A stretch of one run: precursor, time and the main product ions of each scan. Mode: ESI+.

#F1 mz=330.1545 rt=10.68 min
# Peak m/z	I
101.0739	3
108.0100	3
122.0502	3
135.9096	2
137.0627	4
138.0020	3
169.1647	5
170.1348	2
183.0693	3
185.1495	2
186.0908	20
187.0691	3
207.1079	100
245.0585	2
251.0670	2
253.2737	5
255.1637	2
256.2028	6
258.1602	2
267.0836	3
269.2079	9
270.2781	8
272.0534	8
287.7443	2
289.1547	4
295.2517	4
312.3086	29
313.3732	13

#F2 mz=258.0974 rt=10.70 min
# Peak m/z	I
76.0952	3
89.0999	5
98.0362	3
100.0796	4
103.0699	5
106.1018	6
111.0099	5
114.0327	14
127.0828	5
135.0662	4
137.0916	7
140.0118	5
142.1232	21
147.0172	4
156.0963	12
169.0346	3
171.8467	6
194.1928	7
197.1867	16
198.1736	30
199.0963	26
212.1222	10
216.0364	4
218.2143	5
223.2086	5
231.0190	4
240.2432	86
241.2169	100

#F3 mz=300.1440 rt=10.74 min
# Peak m/z	I
80.9948	3
112.0665	8
114.0812	4
164.8501	11
165.8499	3
168.0847	23
177.0889	4
186.0760	3
195.2501	7
211.2339	5
213.2580	4
215.0978	3
237.1340	12
240.0862	14
241.2988	8
243.0757	6
245.0265	7
246.2799	3
254.1703	15
257.0561	9
258.1690	6
259.1122	10
264.1435	14
265.1538	14
272.2147	9
273.1689	10
282.2542	65
283.2864	100

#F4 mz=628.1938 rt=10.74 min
# Peak m/z	I
93.8655	22
102.0912	100
124.8685	23
133.0861	66
184.1687	31
189.9148	23
244.1534	96
288.1669	24
300.8331	43
326.2303	30
328.8319	44
329.3061	24
349.1033	25
356.1054	25
385.2712	64
507.2999	23
597.1096	23
610.4221	45

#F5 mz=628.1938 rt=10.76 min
# Peak m/z	I
223.0485	31
326.2753	11
355.1678	27
371.1141	100
385.2605	12
415.3276	43
445.1776	25
467.4684	11
490.2151	8
492.1342	7
527.5425	14
530.5059	12
543.2802	18
544.2363	16
553.6252	10
565.2894	7
566.1727	7
570.2052	11
577.4808	7
582.4818	7
584.0434	7
592.2473	11
593.2639	31
601.6938	9
609.6022	21
610.3928	59
611.3826	52
619.5651	7

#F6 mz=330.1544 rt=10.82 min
# Peak m/z	I
123.1237	4
124.0108	3
125.0401	3
145.1823	9
169.0508	3
186.1161	29
197.1395	3
207.0836	100
238.2491	3
239.1657	4
245.1505	4
253.1079	4
254.1628	6
255.2388	4
256.2466	5
268.2702	20
269.3030	8
270.2472	10
271.1704	4
272.1931	12
273.3041	4
288.1447	6
289.1557	4
294.2424	4
295.1764	6
302.1548	5
312.1163	21
313.1871	23

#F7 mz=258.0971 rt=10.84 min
# Peak m/z	I
127.9597	6
128.9369	5
135.0559	4
153.0187	3
157.9420	6
159.0411	3
163.0740	7
168.1350	6
171.0463	8
184.9940	3
186.1713	6
190.0179	6
198.1911	13
198.9926	20
200.0779	4
211.2059	4
212.1165	14
213.0947	8
213.9373	7
215.1391	3
216.0865	10
216.8282	13
221.9531	12
223.1136	28
225.9426	3
235.2088	3
240.1529	57
241.0747	100

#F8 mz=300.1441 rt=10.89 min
# Peak m/z	I
96.9230	7
99.0705	6
114.0376	7
121.1124	5
138.8630	3
151.0748	3
154.2018	7
155.1053	17
156.1167	5
156.9540	6
169.1965	5
170.9469	4
179.9173	20
199.1029	5
202.1191	9
210.0082	14
215.0099	3
237.2780	3
241.2585	15
242.9780	10
254.2299	11
258.1926	3
265.0512	8
273.0625	4
275.6930	12
278.9415	10
282.1430	31
283.2365	100

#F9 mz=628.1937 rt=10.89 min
# Peak m/z	I
102.0910	100
119.9730	25
133.0857	79
142.1357	24
172.0272	21
200.9202	20
227.0139	26
228.9701	26
244.1536	99
281.9442	25
315.7018	32
326.2336	70
328.8351	36
385.2693	69
498.2731	23
582.3873	33
610.4089	45

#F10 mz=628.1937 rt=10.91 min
# Peak m/z	I
163.9264	11
223.0626	32
244.1935	22
300.9727	9
355.1969	22
371.1205	96
385.3470	20
415.2811	66
439.3318	9
445.2201	62
465.4356	9
467.3698	19
468.3809	9
493.0753	9
496.4712	15
507.9634	10
527.4501	9
542.9963	66
543.9825	23
565.0391	9
568.1555	31
570.5685	17
582.4921	11
591.6925	9
593.3099	17
609.6396	12
610.4247	52
611.5162	100

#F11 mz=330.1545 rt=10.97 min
# Peak m/z	I
73.0936	3
128.9061	3
137.0123	2
139.0918	4
145.0234	10
170.1372	3
180.1947	3
184.1706	3
186.0820	27
194.1245	3
207.1096	100
207.7605	3
209.9183	3
213.2126	3
239.0992	2
244.9057	5
253.1424	3
255.1671	5
256.1412	4
258.2280	16
268.2655	44
269.3033	19
270.1523	7
271.1547	4
272.1909	11
288.1550	6
295.1988	5
313.3481	32

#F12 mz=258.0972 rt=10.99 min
# Peak m/z	I
100.0101	6
122.0387	7
134.9804	4
141.1249	4
153.1789	5
158.0249	7
163.9155	4
190.0373	9
191.2314	6
197.9355	7
198.8921	9
201.1386	8
202.1136	7
204.9872	5
211.0296	13
212.1737	10
213.0662	12
214.0851	8
215.1136	5
215.9737	10
223.1302	17
226.1191	4
228.0267	6
238.2288	6
239.0318	7
240.1215	50
241.0235	100
241.9714	4

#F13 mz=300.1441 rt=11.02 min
# Peak m/z	I
76.1105	7
99.9763	7
103.0580	3
123.1281	7
124.0778	6
138.1828	3
164.8741	7
181.0104	5
205.0378	13
206.0158	12
214.0877	6
214.8520	3
230.1717	30
236.0941	6
240.1200	13
242.1136	4
244.1962	2
254.2898	9
264.0783	11
269.2238	18
271.2475	5
273.1656	10
282.2383	100
283.2755	70

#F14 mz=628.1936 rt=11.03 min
# Peak m/z	I
102.0910	100
107.9560	18
123.1163	20
133.0858	44
139.0212	23
225.2666	23
229.1445	23
244.1543	88
284.2621	20
300.8340	38
326.2343	39
328.8364	31
356.8504	18
364.8442	21
385.2691	34
446.0262	21
567.1786	20
575.6472	19
582.3812	34
610.4094	41

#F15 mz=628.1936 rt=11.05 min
# Peak m/z	I
167.1786	11
223.0163	33
244.3082	11
326.2590	17
355.1294	36
371.0780	63
385.2616	12
386.1469	9
388.9741	11
415.2478	51
444.0553	26
445.0656	13
467.4125	19
483.4739	10
493.2105	9
500.7506	15
509.6588	12
521.0890	15
543.1085	44
565.2557	22
567.6493	30
570.3717	29
582.4178	11
592.0134	13
593.1882	22
609.6750	34
610.5023	79
611.5557	100

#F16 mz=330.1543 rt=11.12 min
# Peak m/z	I
124.1327	8
137.0931	3
140.0420	3
145.0761	5
165.1899	3
177.1769	3
183.1252	3
186.0820	29
207.0818	100
245.0233	6
253.0868	3
254.1901	7
255.2840	3
258.1841	6
267.0888	6
268.2385	29
269.3316	13
270.2226	3
271.2654	7
272.2981	6
277.1164	3
284.9498	3
294.0090	3
295.1851	4
296.1729	3
311.2948	7
312.2318	23
313.2017	25

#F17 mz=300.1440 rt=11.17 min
# Peak m/z	I
122.1562	5
140.1209	2
158.8175	5
165.0549	6
167.9892	3
169.1205	6
201.1694	8
214.9373	2
222.0882	8
237.2474	3
240.2732	27
240.9971	9
244.1427	7
245.2062	5
247.2012	6
252.3147	6
258.1497	6
264.2193	13
265.0694	4
280.7505	3
282.2244	58
283.2433	100
290.8111	8

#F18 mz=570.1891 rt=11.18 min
# Peak m/z	I
297.0391	2
355.0787	3
357.1471	2
371.1476	27
372.0544	5
373.0258	17
438.2082	2
440.2058	2
447.1780	5
484.9854	10
487.1570	3
497.3081	2
503.5216	3
505.1155	4
507.0549	8
509.3581	5
510.1602	5
510.9159	2
512.3657	5
520.0104	7
521.1057	100
524.4622	2
528.5030	2
534.0887	2
535.2736	8
551.3477	2
552.3279	16
553.4768	57

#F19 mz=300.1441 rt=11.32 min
# Peak m/z	I
91.0226	4
107.0816	12
112.1215	5
145.1472	3
149.1769	5
150.1931	5
153.1270	4
163.1642	9
164.8277	9
167.9595	23
208.1243	6
211.0353	21
215.0583	2
228.0452	5
240.0588	21
241.0953	7
241.9689	13
245.0218	2
251.1671	10
255.2877	19
272.1895	20
282.2249	97
283.0890	100
283.8002	2
297.1494	4

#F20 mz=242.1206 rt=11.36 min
# Peak m/z	I
81.0209	9
111.1335	16
113.1259	7
128.0290	4
136.0080	6
140.9490	5
141.9225	4
143.0425	4
160.1082	2
169.0455	22
171.1146	3
180.9670	4
182.0874	67
183.1797	34
184.1635	13
186.2372	9
197.1406	8
198.0332	5
199.9382	35
201.1103	4
205.2369	2
207.9486	6
210.1671	7
213.1844	11
214.0917	14
214.9328	6
224.1439	100
225.1392	48

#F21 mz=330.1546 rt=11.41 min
# Peak m/z	I
123.0037	3
124.1280	2
129.0936	3
145.1260	3
165.0284	3
166.0953	2
169.0302	3
185.9620	24
187.0772	6
198.1531	3
207.0614	100
212.1184	2
213.1896	3
236.0016	2
243.0959	2
244.9842	6
254.1348	3
260.2822	2
268.1532	20
269.2154	7
270.2527	6
271.2191	4
272.0775	11
294.0820	2
295.1952	2
297.2412	2
312.1960	15
313.2106	17

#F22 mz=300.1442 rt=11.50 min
# Peak m/z	I
81.9900	8
100.1345	2
103.0178	9
106.0888	24
139.1647	12
168.0738	15
179.0821	8
181.0803	3
194.2373	4
199.1028	9
212.0685	10
232.8185	2
240.0219	35
241.1295	9
242.0847	4
245.0137	3
253.2234	6
256.1448	3
257.9193	3
259.2961	2
262.1705	3
265.2851	5
266.1700	4
282.2324	80
283.1859	100

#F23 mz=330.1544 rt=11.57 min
# Peak m/z	I
95.0853	3
107.9215	4
124.0603	4
145.0332	7
165.1826	4
169.0440	8
186.0792	26
187.0844	4
188.1673	4
196.0245	4
200.9448	5
207.0767	100
213.8545	4
253.0896	7
255.0548	4
258.2052	7
259.2144	3
267.0742	8
268.2170	18
269.2564	12
270.1413	8
271.0435	5
272.1706	16
293.9562	5
295.2003	12
308.1473	3
311.9783	33
313.1358	40

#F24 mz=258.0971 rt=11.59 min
# Peak m/z	I
97.0261	5
118.9519	5
120.9430	3
129.0207	10
137.0551	4
138.0192	4
140.0830	3
163.0985	8
168.2017	14
171.1846	4
181.2163	13
185.9157	19
189.9486	9
196.2243	7
198.0768	6
199.0724	21
201.2419	7
214.1009	11
216.0747	8
220.2368	5
223.1944	11
229.1745	29
230.1131	9
231.1042	6
239.2713	9
240.2135	55
241.0778	100
241.7709	9

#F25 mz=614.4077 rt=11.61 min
# Peak m/z	I
227.1061	5
415.1190	34
493.0598	5
528.9791	12
529.9498	7
550.9026	4
554.4018	6
556.2154	4
578.2857	8
579.2841	9
584.2144	7
596.3884	34
597.3652	100

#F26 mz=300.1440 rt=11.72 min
# Peak m/z	I
106.0459	16
109.0586	12
127.0193	10
128.0504	10
132.0103	13
156.0190	22
168.1001	82
177.1731	27
179.0608	36
181.9287	7
195.9800	29
198.1441	11
200.2266	17
201.0809	12
215.1961	8
215.9391	14
226.0317	25
237.1046	15
240.2290	9
245.1187	6
255.1407	7
256.0516	9
258.1844	8
258.8174	28
265.1760	19
272.1566	17
283.7230	100

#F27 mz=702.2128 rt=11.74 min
# Peak m/z	I
118.1570	5
125.9364	5
133.0860	26
149.0454	7
177.1129	10
223.0639	34
227.1756	6
227.2012	19
260.7777	5
281.0497	15
285.0098	8
299.0592	13
314.9191	5
341.0182	31
351.7402	6
355.0699	100
359.0285	19
368.1539	6
371.1016	18
416.9708	6
429.0896	22
445.1260	7
517.2574	6

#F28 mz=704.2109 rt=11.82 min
# Peak m/z	I
209.0240	5
223.0459	20
224.1747	5
224.9994	20
281.0791	8
283.0207	13
297.0424	15
297.9769	9
299.0352	21
343.0735	9
355.0865	25
356.1635	32
357.0304	43
371.1554	30
372.0929	29
373.0323	55
429.0414	42
430.0463	32
431.0394	85
445.0528	44
446.0633	41
447.0402	100
465.0847	5
520.9783	7
667.0885	16
668.3241	21
669.1171	89
686.4153	8

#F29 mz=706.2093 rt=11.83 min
# Peak m/z	I
209.1689	11
223.1343	12
225.0544	16
283.1178	7
299.1454	8
355.1173	12
356.1638	18
357.0512	23
358.0950	10
359.1039	11
371.1592	11
372.1078	11
373.1870	40
374.1352	15
375.1943	24
431.0801	52
432.1124	22
433.1198	51
445.0492	10
446.0079	22
447.1064	76
448.0569	33
449.1776	39
505.1945	7
522.7841	7
655.1591	11
670.9587	100
688.0204	10

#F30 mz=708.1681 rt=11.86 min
# Peak m/z	I
432.0953	35
433.0839	51
434.0783	41
435.1774	27
446.2368	40
449.0984	43
450.9708	56
672.4813	36
673.2127	100
691.0131	31

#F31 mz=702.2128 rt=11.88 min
# Peak m/z	I
95.0437	3
96.9943	3
111.9596	3
116.9170	3
148.9494	3
149.0454	6
223.0634	28
223.2271	3
225.0423	10
258.2441	3
266.9998	7
281.0508	22
285.0100	22
299.0612	20
324.9796	4
341.0175	35
355.0698	100
359.0276	21
365.2076	4
371.1051	5
429.0864	10
429.4081	3
495.1426	3

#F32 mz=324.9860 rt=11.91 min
# Peak m/z	I
80.9480	5
97.1274	15
123.0148	6
128.1451	5
155.0652	27
165.0901	23
165.9304	8
166.9541	5
187.0408	6
192.9325	11
208.9751	7
211.1323	7
215.0092	19
223.1882	9
241.1964	26
243.0213	8
246.1182	9
249.1882	16
262.2592	30
265.2858	29
267.0290	8
278.1931	6
279.1662	14
283.0370	15
291.1808	6
293.1502	10
307.2635	100
315.6842	6

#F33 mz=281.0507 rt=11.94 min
# Peak m/z	I
119.0226	4
145.0518	22
150.0054	12
150.9423	31
152.0561	3
152.8580	7
167.9898	4
170.0211	9
177.1947	8
195.8968	10
203.1015	9
205.1117	9
206.2074	41
207.1487	100
219.1991	5
220.2137	4
223.1402	7
235.1146	21
238.9799	5
248.1705	6
251.7562	8
255.2442	14
262.2288	11
263.2766	99
264.1301	7
265.1186	3
266.0526	5
268.0785	8

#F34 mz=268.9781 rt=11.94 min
# Peak m/z	I
165.0634	1
199.0753	1
229.9236	7
239.9193	6
245.9645	1
254.8792	1
268.9788	100

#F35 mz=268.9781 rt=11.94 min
# Peak m/z	I
80.9730	2
107.0092	5
109.0092	26
113.0349	15
123.1320	59
127.0996	24
141.0474	2
149.1426	8
151.0874	2
154.9796	4
165.0845	9
169.0364	12
173.1562	4
181.2289	20
187.1421	17
192.1653	6
206.8989	2
210.2112	9
213.1773	3
220.9424	6
223.1544	18
225.2077	11
227.0624	12
237.0880	7
241.1624	3
251.2292	100
252.2591	5

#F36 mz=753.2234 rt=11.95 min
# Peak m/z	I
195.1691	12
281.0135	10
371.1610	15
383.0822	16
419.2119	11
429.0727	49
463.3213	35
473.2194	10
491.2405	14
584.3241	11
616.9352	15
623.3793	16
639.3463	13
645.3066	12
651.1927	13
667.2816	20
668.1285	100
682.4422	16
693.2914	12
695.2414	24
707.7379	25
716.6227	15
718.4539	17
727.2672	13
734.9482	84
735.5770	25
736.4553	11
745.1924	12

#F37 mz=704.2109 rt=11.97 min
# Peak m/z	I
209.1343	10
223.0796	16
225.0463	3
227.1010	4
281.0718	5
282.0933	5
282.9682	10
297.0038	12
299.0407	7
340.9307	8
355.2063	9
356.0585	6
357.0955	9
371.1263	30
372.0577	19
373.1425	43
429.0979	45
430.0585	23
431.0326	70
445.0575	36
446.0998	28
447.0290	86
521.0604	6
653.1441	5
667.3192	5
668.1603	23
669.0932	100
686.0764	9

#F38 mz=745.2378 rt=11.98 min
# Peak m/z	I
281.3235	11
421.3098	9
449.0323	37
493.1154	73
529.4528	23
539.1908	17
557.7333	58
576.6373	13
596.3696	16
643.9987	100
650.9420	23
652.0681	67
685.7839	61
727.3660	95
728.5602	33

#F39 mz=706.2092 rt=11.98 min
# Peak m/z	I
222.9400	11
225.0475	10
226.1557	11
226.9804	11
297.0672	13
299.0575	10
343.9591	14
356.0481	9
357.0332	34
359.0463	16
371.0403	25
372.1779	9
373.0027	25
375.0541	16
429.0374	9
430.1505	15
431.1149	64
432.0716	34
433.0523	49
445.0852	13
445.9716	10
447.0680	52
448.0320	32
449.0348	57
467.2246	8
655.1904	20
669.5576	10
671.0278	100

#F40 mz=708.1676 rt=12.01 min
# Peak m/z	I
344.8553	1
691.3809	1
708.1699	100

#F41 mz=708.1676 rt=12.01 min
# Peak m/z	I
183.0155	13
269.0139	34
303.1093	13
346.9642	15
374.1932	20
375.0799	14
376.0318	14
389.2820	17
431.4094	26
433.1494	100
448.2818	13
449.1207	97
450.0232	26
468.2679	15
575.6002	29
578.3705	21
581.8730	22
614.4764	14
619.2310	24
645.5076	50
647.2415	15
671.2815	21
671.9106	15
672.9736	64
691.5905	18

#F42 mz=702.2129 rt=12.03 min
# Peak m/z	I
149.0449	15
191.1427	7
205.8064	6
223.0642	26
224.0702	7
266.9974	7
281.0520	19
285.0084	21
299.0597	13
338.6952	6
341.0173	30
355.0700	100
359.0289	26
429.0874	14
433.1454	6
548.8488	6
576.7703	5
576.7990	5
585.0051	7
637.3134	7
696.2389	6

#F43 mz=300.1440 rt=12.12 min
# Peak m/z	I
109.9532	3
110.9451	10
114.0438	5
141.0811	4
149.1102	6
154.0067	5
160.9894	11
162.1111	3
163.1072	2
168.0649	6
182.9348	2
200.0733	4
212.0999	4
239.1455	6
240.1479	19
241.0117	4
255.1084	18
256.8974	3
258.0379	4
259.3105	2
264.1773	3
265.9119	16
266.8282	7
269.1265	3
272.1513	4
282.2749	68
283.1702	100

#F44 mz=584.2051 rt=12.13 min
# Peak m/z	I
117.1321	49
246.8573	56
313.1458	49
345.1342	53
360.1339	51
402.2385	51
464.7041	46
538.3768	100

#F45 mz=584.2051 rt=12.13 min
# Peak m/z	I
176.9751	3
247.2968	2
267.2669	2
291.0250	2
322.2657	2
346.7610	3
357.2093	2
371.1885	10
372.1422	3
373.0561	9
394.4480	2
454.1704	2
491.4950	2
499.0473	13
500.2396	2
505.1554	5
519.1330	3
521.0554	100
525.4285	2
526.2986	3
527.1311	3
538.3814	4
539.9062	2
549.3868	2
565.7157	3
566.5469	10
567.4206	15
575.8773	2

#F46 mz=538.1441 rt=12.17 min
# Peak m/z	I
174.8275	66
175.8189	99
194.7946	86
301.0569	100
304.1243	77

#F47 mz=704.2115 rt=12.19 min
# Peak m/z	I
223.0377	20
224.9625	15
281.0744	14
355.1818	27
356.0084	16
357.0856	13
371.0816	34
373.0902	26
429.0805	26
430.0886	17
430.9451	79
444.9601	47
446.1376	35
447.0591	65
504.1774	20
521.1803	16
568.8590	16
597.9410	13
619.0045	29
642.9575	19
643.7094	24
644.6326	22
646.0739	15
668.9720	100
685.5251	32
686.4635	53
687.3985	26
695.5387	16

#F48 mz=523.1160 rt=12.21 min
# Peak m/z	I
206.9496	4
207.7826	3
208.9412	4
223.0039	31
223.9951	16
224.9579	33
280.9725	55
281.9709	35
282.9934	88
284.0991	2
297.0736	28
298.2541	17
299.0389	60
300.1505	25
301.0115	29
307.9222	3
402.9839	3
407.1405	2
435.3134	4
445.1631	2
460.4548	3
463.3520	5
477.4097	4
487.2474	5
491.0388	2
492.4236	3
505.1280	100
507.2370	5

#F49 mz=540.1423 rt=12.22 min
# Peak m/z	I
164.0218	2
165.1306	2
195.1341	2
221.1925	5
265.2836	2
309.2451	2
327.2295	3
347.3362	2
350.0338	1
358.1870	2
410.3561	2
429.9815	4
448.4893	2
449.4784	2
455.1656	6
455.9259	3
476.9176	2
477.9486	2
479.8573	5
480.5319	3
481.8609	2
498.9850	3
506.3712	2
512.3096	2
513.5192	3
521.2538	5
522.4495	20
523.2769	100

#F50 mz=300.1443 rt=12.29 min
# Peak m/z	I
110.0190	5
113.0244	7
114.1276	3
123.0680	6
128.1056	2
168.0988	18
169.1603	4
189.0308	4
198.2062	2
209.0594	20
231.9872	3
238.8592	7
240.2386	24
240.8648	2
243.1653	5
254.0862	10
258.0392	15
269.2913	4
280.0096	7
282.2413	69
283.1257	100
284.0212	3

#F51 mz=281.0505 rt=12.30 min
# Peak m/z	I
96.9198	4
105.0145	10
109.0338	4
123.1213	2
124.9913	6
135.1320	3
149.0911	12
150.1574	12
151.0798	12
165.1290	12
168.1732	3
169.1722	8
193.1756	4
197.0640	6
205.0993	6
206.1831	20
207.1659	51
217.1768	3
221.1144	16
223.1613	13
225.1840	2
235.2051	17
239.0578	5
240.1791	2
245.1370	19
254.1840	3
261.7196	4
263.1439	100

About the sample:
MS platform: LTQ Velos ETD
Method: LC-MS/MS lipidomics positive mode
Run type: blank
Title: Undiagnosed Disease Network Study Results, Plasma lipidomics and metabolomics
